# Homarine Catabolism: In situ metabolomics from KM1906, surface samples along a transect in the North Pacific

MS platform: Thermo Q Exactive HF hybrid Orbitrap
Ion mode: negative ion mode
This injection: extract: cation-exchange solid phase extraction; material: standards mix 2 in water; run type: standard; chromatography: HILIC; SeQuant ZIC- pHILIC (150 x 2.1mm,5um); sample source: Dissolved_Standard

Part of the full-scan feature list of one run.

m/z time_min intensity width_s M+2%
206.163 9.33 8.4e4 15 -
93.008 9.33 6.2e4 7 -
807.135 9.33 5.7e4 13 -
199.097 9.33 5.3e4 6 -
113.060 9.35 1.2e5 33 -
125.035 9.35 7.3e4 7 -
117.091 9.36 1.0e5 22 -
201.100 9.36 1.0e5 17 -
299.259 9.36 7.4e4 42 -
161.081 9.36 5.7e4 10 -
806.132 9.38 1.3e5 17 -
127.075 9.38 1.1e5 98 -
99.925 9.38 9.7e4 83 -
83.013 9.38 8.7e4 40 -
149.045 9.38 6.3e4 44 -
787.157 9.38 6.2e4 12 -
224.878 9.38 5.7e4 9 -
110.035 9.38 5.2e4 16 -
96.959 9.41 3.1e5 81 -
247.082 9.42 5.7e4 7 -
157.050 9.44 2.7e5 30 -
199.007 9.44 6.1e4 22 -
191.019 9.44 5.9e4 10 -
200.173 9.44 5.9e4 13 -
201.149 9.47 7.5e4 43 -
148.051 9.48 1.2e5 9 -
231.087 9.48 9.7e4 57 -
336.327 9.48 7.2e4 25 -
338.019 9.48 6.8e4 17 -
227.129 9.48 5.2e4 12 -
165.040 9.50 1.1e5 46 -
289.150 9.51 5.3e4 9 -
269.013 9.53 6.1e4 17 -
185.081 9.53 5.7e4 35 -
345.116 9.54 5.9e4 13 -
215.128 9.56 5.5e4 23 -
181.059 9.57 3.3e5 18 -
203.041 9.57 1.2e5 23 -
142.063 9.57 9.9e4 14 -
225.049 9.57 9.4e4 19 -
233.103 9.57 7.6e4 33 -
560.876 9.59 1.3e5 8 -
226.044 9.59 1.1e5 14 -
229.181 9.59 8.5e4 54 -
151.039 9.59 6.7e4 48 -
116.034 9.60 7.0e4 23 -
105.018 9.60 5.5e4 12 -
147.066 9.62 1.2e5 15 -
566.239 9.62 1.1e5 10 -
135.029 9.62 9.0e4 57 -
175.097 9.62 7.8e4 40 -
258.921 9.62 6.8e4 18 -
247.083 9.62 6.0e4 5 -
90.970 9.62 5.8e4 21 -
416.141 9.63 5.9e4 7 -
166.022 9.63 5.7e4 13 -
147.074 9.63 5.4e4 5 -
132.056 9.65 3.4e5 8 -
120.056 9.65 1.8e5 6 -
121.051 9.65 1.7e5 8 -
131.035 9.65 1.1e5 14 -
118.040 9.65 1.1e5 8 -
163.061 9.65 1.1e5 21 -
189.113 9.65 7.5e4 50 -
122.035 9.65 7.4e4 15 -
173.081 9.66 2.8e5 111 -
285.244 9.66 7.8e4 29 -
95.024 9.66 7.7e4 11 -
144.975 9.66 6.0e4 12 -
162.959 9.66 5.9e4 16 -
146.071 9.66 5.2e4 8 -
124.006 9.68 3.8e5 4 -
232.924 9.68 1.7e5 16 -
132.029 9.68 1.3e5 33 -
109.040 9.69 4.2e5 7 -
91.029 9.69 2.8e5 13 -
65.013 9.69 2.3e5 11 -
202.072 9.69 1.9e5 25 -
92.024 9.69 1.7e5 15 -
82.040 9.69 1.5e5 17 -
134.035 9.69 1.5e5 9 -
66.009 9.69 1.0e5 10 -
110.035 9.69 1.0e5 6 -
108.019 9.69 9.7e4 8 -
81.045 9.69 9.4e4 31 -
111.019 9.69 8.8e4 14 -
186.078 9.69 8.7e4 11 -
111.055 9.69 8.1e4 8 -
162.067 9.69 7.7e4 8 -
133.051 9.69 7.4e4 10 -
138.066 9.69 6.9e4 13 -
203.129 9.69 5.5e4 39 -
128.034 9.69 5.4e4 34 -
136.051 9.71 1.4e5 12 -
257.212 9.71 6.7e4 34 -
487.161 9.72 7.9e4 14 -
179.034 9.72 6.3e4 9 -
154.086 9.72 5.8e4 8 -
155.946 9.72 5.5e4 17 -
423.162 9.74 2.5e5 19 -
134.046 9.74 6.0e4 18 -
284.075 9.75 1.6e5 15 -
541.098 9.75 9.3e4 17 -
199.097 9.75 6.1e4 10 -
100.003 9.75 5.3e4 7 -
322.115 9.77 3.4e5 19 -
287.078 9.77 1.7e5 15 -
424.146 9.77 1.2e5 10 -
345.098 9.77 9.1e4 10 -
460.205 9.77 5.8e4 5 -
486.158 9.79 2.7e5 20 -
459.139 9.79 9.7e4 18 -
663.285 9.80 2.3e5 9 -
369.104 9.80 8.1e4 12 -
227.027 9.80 7.4e4 8 -
627.226 9.81 1.9e5 11 -
227.031 9.81 1.0e5 24 -
220.083 9.81 9.4e4 34 -
336.328 9.81 8.9e4 21 -
61.017 9.81 7.9e4 4 -
305.108 9.81 7.4e4 15 -
405.151 9.81 6.8e4 9 -
189.113 9.81 6.4e4 8 -
130.094 9.81 5.4e4 27 -
266.052 9.83 2.3e5 16 -
341.109 9.83 2.2e5 17 -
261.097 9.83 1.3e5 19 -
212.018 9.83 1.2e5 56 -
443.179 9.83 1.0e5 16 -
323.098 9.83 9.2e4 19 -
283.638 9.83 7.0e4 298 -
168.049 9.83 6.1e4 29 -
225.038 9.84 3.1e5 19 -
323.118 9.84 6.0e4 13 -
61.001 9.86 2.6e5 10 -
494.119 9.86 1.3e5 12 -
168.077 9.86 8.0e4 15 -
407.120 9.87 2.0e5 13 -
493.216 9.87 1.9e5 13 -
92.049 9.87 1.7e5 11 -
78.966 9.87 9.4e4 36 -
125.005 9.87 9.1e4 6 -
372.035 9.87 8.4e4 13 -
465.160 9.87 6.8e4 10 -
229.072 9.87 6.2e4 19 -
61.036 9.87 5.8e4 33 -
169.123 9.87 5.5e4 15 -
107.035 9.89 4.3e5 6 -
120.056 9.89 2.1e5 5 -
130.040 9.89 2.0e5 6 -
201.076 9.89 2.0e5 84 -
131.035 9.89 2.0e5 4 -
386.112 9.92 1.3e5 16 -
379.111 9.92 7.2e4 15 -
231.087 9.92 7.0e4 29 -
429.102 9.92 5.8e4 11 -
275.075 9.94 2.4e5 20 -
457.157 9.94 2.2e5 14 -
99.008 9.94 1.8e5 17 -
328.071 9.94 1.7e5 14 -
350.053 9.94 1.2e5 15 -
364.130 9.94 1.1e5 13 -
108.031 9.94 7.0e4 15 -
204.059 9.95 2.8e5 16 -
302.982 9.95 2.6e5 18 -
400.090 9.95 6.2e4 11 -
548.104 9.97 1.1e5 9 -
249.022 9.97 1.0e5 17 -
86.032 9.97 8.0e4 15 -
240.112 9.97 7.1e4 15 -
283.630 9.97 5.6e4 67 -
91.029 10.00 3.1e5 5 -
346.045 10.00 1.3e5 15 -
150.066 10.00 1.2e5 15 -
491.037 10.00 1.1e5 14 -
111.055 10.00 9.5e4 17 -
377.022 10.00 8.5e4 18 -
95.024 10.00 8.0e4 17 -
285.244 10.00 8.0e4 9 -
100.039 10.00 6.1e4 31 -
203.129 10.00 5.7e4 22 -
271.004 10.01 3.4e5 16 -
217.072 10.01 2.5e5 20 -
316.089 10.01 1.9e5 23 -
203.869 10.01 7.9e4 9 -
229.181 10.01 7.0e4 23 -
598.140 10.01 6.3e4 8 -
469.055 10.03 1.2e5 17 -
413.080 10.03 9.1e4 21 -
93.017 10.03 6.1e4 5 -
103.998 10.03 5.9e4 11 -
79.956 10.04 3.0e5 26 -
171.516 10.04 1.4e5 18 -
163.999 10.04 1.2e5 24 -
130.040 10.04 1.0e5 14 -
135.029 10.04 9.5e4 31 -
224.878 10.04 6.0e4 6 -
289.070 10.06 1.1e5 20 -
229.072 10.06 8.4e4 21 -
167.057 10.06 6.7e4 14 -
